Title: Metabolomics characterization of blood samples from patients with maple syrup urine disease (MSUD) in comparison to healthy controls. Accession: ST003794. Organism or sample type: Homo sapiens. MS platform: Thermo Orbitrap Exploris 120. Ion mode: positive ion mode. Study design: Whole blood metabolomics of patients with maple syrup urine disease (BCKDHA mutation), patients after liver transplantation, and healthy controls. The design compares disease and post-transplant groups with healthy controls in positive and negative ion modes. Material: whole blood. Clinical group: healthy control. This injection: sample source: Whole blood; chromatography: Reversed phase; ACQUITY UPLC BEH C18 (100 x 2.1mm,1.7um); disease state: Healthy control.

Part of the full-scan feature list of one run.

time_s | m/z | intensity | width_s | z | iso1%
27 | 304.8960 | 2.2e6 | 2 | - | -
27 | 220.9345 | 2.0e6 | 2 | - | -
27 | 288.9180 | 2.9e6 | 2 | 1 | 13
27 | 320.8666 | 2.8e6 | 2 | 1 | 16
27 | 320.8696 | 2.7e6 | 2 | - | -
27 | 304.8924 | 2.6e6 | 2 | 1 | 14
27 | 440.8675 | 2.4e6 | 2 | 1 | 14
27 | 336.8438 | 2.3e6 | 2 | - | -
27 | 236.9049 | 1.7e6 | 2 | - | -
27 | 456.8427 | 2.6e6 | 2 | 1 | 13
27 | 472.8179 | 1.7e6 | 2 | - | -
27 | 524.8307 | 1.6e6 | 2 | 1 | 11
28 | 258.8994 | 1.9e7 | 2 | 1 | 3
28 | 274.8733 | 1.8e7 | 2 | 1 | 3
28 | 242.9254 | 1.6e7 | 2 | 1 | 3
28 | 190.9119 | 8.2e6 | 2 | - | -
28 | 410.8482 | 6.7e6 | 1 | 1 | 4
28 | 478.8357 | 6.1e6 | 1 | 1 | 7
28 | 394.8742 | 5.4e6 | 2 | 1 | 6
28 | 290.8472 | 5.1e6 | 2 | - | -
28 | 494.8097 | 4.9e6 | 1 | 1 | 7
28 | 90.9768 | 4.8e6 | 3 | - | -
28 | 326.8868 | 4.5e6 | 2 | - | -
28 | 462.8618 | 4.5e6 | 1 | 1 | 8
28 | 342.8607 | 4.4e6 | 2 | - | -
28 | 206.8859 | 4.1e6 | 2 | - | -
28 | 426.8221 | 3.8e6 | 1 | 1 | 5
28 | 546.8233 | 2.7e6 | 1 | - | -
28 | 174.9380 | 2.6e6 | 2 | - | -
28 | 378.9002 | 2.5e6 | 2 | - | -
28 | 106.9508 | 2.3e6 | 3 | - | -
28 | 562.7971 | 2.3e6 | 1 | - | -
28 | 630.7847 | 2.0e6 | 1 | 1 | 9
28 | 358.8347 | 2.0e6 | 2 | - | -
28 | 310.9128 | 2.0e6 | 2 | - | -
28 | 510.7835 | 1.9e6 | 1 | - | -
28 | 158.9641 | 1.8e6 | 3 | - | -
28 | 446.8878 | 1.8e6 | 1 | - | -
28 | 530.8493 | 1.8e6 | 1 | - | -
28 | 614.8108 | 1.7e6 | 1 | 1 | 11
28 | 122.9247 | 2.7e7 | 2 | 1 | 1
28 | 226.9515 | 5.3e6 | 2 | - | -
28 | 114.8930 | 4.9e6 | 1 | - | -
28 | 400.8193 | 2.2e6 | 2 | - | -
28 | 468.8068 | 2.0e6 | 2 | - | -
28 | 484.7807 | 1.7e6 | 1 | - | -
29 | 112.8959 | 3.2e7 | 1 | - | -
29 | 384.8454 | 2.1e6 | 2 | - | -
29 | 264.8445 | 1.9e7 | 2 | 1 | 2
29 | 248.8706 | 1.0e7 | 2 | 1 | 2
29 | 232.8966 | 6.7e6 | 2 | 1 | 2
29 | 216.9227 | 1.6e6 | 2 | - | -
29 | 280.8184 | 1.6e6 | 2 | - | -
29 | 114.8933 | 1.5e7 | 2 | - | -
29 | 189.1597 | 7.9e6 | 2 | 1 | 10
29 | 96.9220 | 7.5e6 | 3 | - | -
29 | 254.8157 | 6.2e6 | 2 | - | -
29 | 256.8130 | 5.0e6 | 2 | - | -
29 | 98.9191 | 2.2e6 | 3 | - | -
29 | 240.8390 | 1.9e6 | 2 | - | -
29 | 390.7905 | 1.6e6 | 2 | - | -
29 | 112.8960 | 3.0e7 | 2 | - | -
29 | 238.8418 | 2.6e6 | 2 | - | -
29 | 161.1285 | 2.3e6 | 3 | - | -
30 | 348.0794 | 2.5e6 | 1 | - | -
30 | 174.1237 | 1.6e6 | 2 | - | -
30 | 112.8959 | 3.2e7 | 2 | - | -
30 | 296.0660 | 1.4e7 | 1 | 1 | 8
30 | 280.0920 | 9.1e6 | 1 | 1 | 9
30 | 207.0142 | 3.6e6 | 2 | 1 | 5
30 | 222.9881 | 1.9e6 | 2 | - | -
30 | 104.1072 | 5.1e7 | 1 | 1 | 6
30 | 219.0265 | 4.8e7 | 2 | 1 | 7
30 | 156.0421 | 9.5e6 | 1 | - | -
30 | 169.0583 | 4.0e6 | 2 | 1 | 5
30 | 156.0767 | 3.5e6 | 2 | 1 | 6
30 | 140.0683 | 3.3e6 | 1 | - | -
30 | 164.1281 | 1.9e6 | 2 | - | -
30 | 170.0924 | 1.9e6 | 1 | - | -
31 | 104.1072 | 5.3e7 | 1 | 1 | 5
31 | 90.0551 | 6.2e6 | 3 | - | -
31 | 185.0322 | 5.9e6 | 2 | 1 | 5
31 | 304.7426 | 2.0e6 | 1 | - | -
31 | 203.0525 | 5.5e7 | 2 | 1 | 7
31 | 383.1159 | 4.5e6 | 2 | 1 | 14
31 | 214.0588 | 2.2e6 | 2 | - | -
32 | 221.1859 | 3.5e6 | 1 | 1 | 11
32 | 98.9843 | 3.1e6 | 1 | - | -
32 | 162.1124 | 1.0e8 | 3 | 1 | 0
32 | 147.0764 | 1.7e7 | 3 | 1 | 5
32 | 148.0604 | 1.2e7 | 3 | 1 | 6
32 | 163.1158 | 8.1e6 | 3 | 1 | 3
32 | 279.1914 | 6.0e6 | 1 | 1 | 14
32 | 176.1029 | 5.6e6 | 1 | 1 | 8
32 | 130.0500 | 5.0e6 | 3 | 1 | 6
32 | 258.1101 | 4.4e6 | 2 | 1 | 7
32 | 120.0657 | 4.1e6 | 3 | 1 | 4
32 | 159.0765 | 3.2e6 | 2 | 1 | 6
32 | 126.0220 | 2.9e6 | 2 | - | -
32 | 134.0449 | 1.9e6 | 2 | 1 | 4
